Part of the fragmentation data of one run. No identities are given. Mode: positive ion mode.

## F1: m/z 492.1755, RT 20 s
strong (>30%): 150.0591 133.0323
medium (5-30%): 104.0534 151.0617
weak (<5%): 152.0540 102.0553 365.1072 148.0619 134.0358

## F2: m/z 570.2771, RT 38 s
strong (>30%): 229.1196 116.0708 201.1237 344.1824 227.1026
medium (5-30%): 230.1226 245.1173 345.1853 215.1368 209.0952 350.1300 228.1073
weak (<5%): 117.0741 202.1248 326.1679 351.1649 231.1179 181.0972 325.1230 102.0527 72.0850 343.2041

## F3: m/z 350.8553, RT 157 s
strong (>30%): 349.1836
medium (5-30%): 110.0718 266.1243 84.0439 155.0934
weak (<5%): 235.1177 207.1237 267.1280 318.1679 130.0522

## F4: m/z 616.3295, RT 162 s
strong (>30%): 215.1411 540.0061 303.1335 285.1187 202.0836 477.9893 455.9857 558.0181
medium (5-30%): 384.1849 341.1826 259.1029 393.9785 402.2028 275.1365 475.9907 244.1275 457.9798 353.9537 385.1880 257.1270 415.9759 217.1193 286.1144 331.9547 403.2144 314.1735 374.2071 203.0879 173.1289 351.9659 268.0987 339.1696 304.1263 356.1942 403.1781 357.1902

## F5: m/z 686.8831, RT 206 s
strong (>30%): 230.1141 119.0820 183.1489 211.1452 282.1813 572.3301 365.2072
medium (5-30%): 572.8313 195.0772 413.7302 365.7103 456.2771 202.1187 252.1077 205.1184 334.1851 486.2211 448.2352 415.2563 615.3590 379.1730 414.2317 470.2743 212.1024 308.1827 326.2121 405.2270 110.0707 519.2715 456.7801 327.1660 666.3591 245.1297 573.3302 178.0525 263.1429

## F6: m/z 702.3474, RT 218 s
strong (>30%): 263.1398 212.1034 474.2354
medium (5-30%): 264.1419 475.2382 184.1082 201.1229 377.1824 457.2084 213.1073 343.1313 167.0820
weak (<5%): 378.1862 195.0779 360.1566 326.2062 229.1213 229.1580 326.1697 685.3147 292.1332 70.0657 458.2104 327.1755 265.1393 440.2164 644.0082

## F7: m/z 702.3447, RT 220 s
strong (>30%): 263.1400 212.1035 474.2343
medium (5-30%): 264.1409 201.1250 184.1101 475.2394 377.1830 326.2089 195.0762 343.1287 360.1545 457.2152 213.1056
weak (<5%): 167.0821 265.1486 70.0651 685.3309 702.3406 359.1783 440.2119 326.1755 309.1548 229.1155 474.1475 183.1519 229.1541 292.1341 327.1759

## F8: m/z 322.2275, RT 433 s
strong (>30%): 303.1861 149.0136 131.0017
medium (5-30%): 285.1721 223.0490 267.1625 304.1885 286.1783 167.0231 95.0881 112.0269 121.0354

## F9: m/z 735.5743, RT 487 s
strong (>30%): 379.2836 184.0734
medium (5-30%): 380.2859
weak (<5%): 376.2757 381.2878

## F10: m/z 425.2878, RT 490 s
strong (>30%): 425.2881
medium (5-30%): 365.1065

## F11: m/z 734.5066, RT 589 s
strong (>30%): 327.2528
medium (5-30%): 328.2555 127.1133 184.0737 493.3494 329.2579
weak (<5%): 453.3108 109.0990 494.3581 545.3064

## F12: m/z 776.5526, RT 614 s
strong (>30%): 355.2851 327.2543
medium (5-30%): 127.1122 356.2896 328.2592 155.1446
weak (<5%): 357.2861 573.3276

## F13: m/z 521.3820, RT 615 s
strong (>30%): 521.3795 355.2853 327.2535 127.1107
medium (5-30%): 155.1430 377.2709 349.2355 356.2878 378.2642 328.2570

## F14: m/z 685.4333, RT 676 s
strong (>30%): 685.4348
medium (5-30%): 671.1020

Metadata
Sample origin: Homo sapiens
MS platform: maXis
Preparation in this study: Milk extracted with ethanol; C18 reversed-phase UPLC on a Bruker maXis Impact, positive mode LC-MS/MS.
Study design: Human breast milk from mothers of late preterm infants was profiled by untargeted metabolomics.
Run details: clinical group: healthy; material: breast milk; method: C18 RP-UPLC, positive mode, Bruker maXis Impact; extract: ethanol
MassIVE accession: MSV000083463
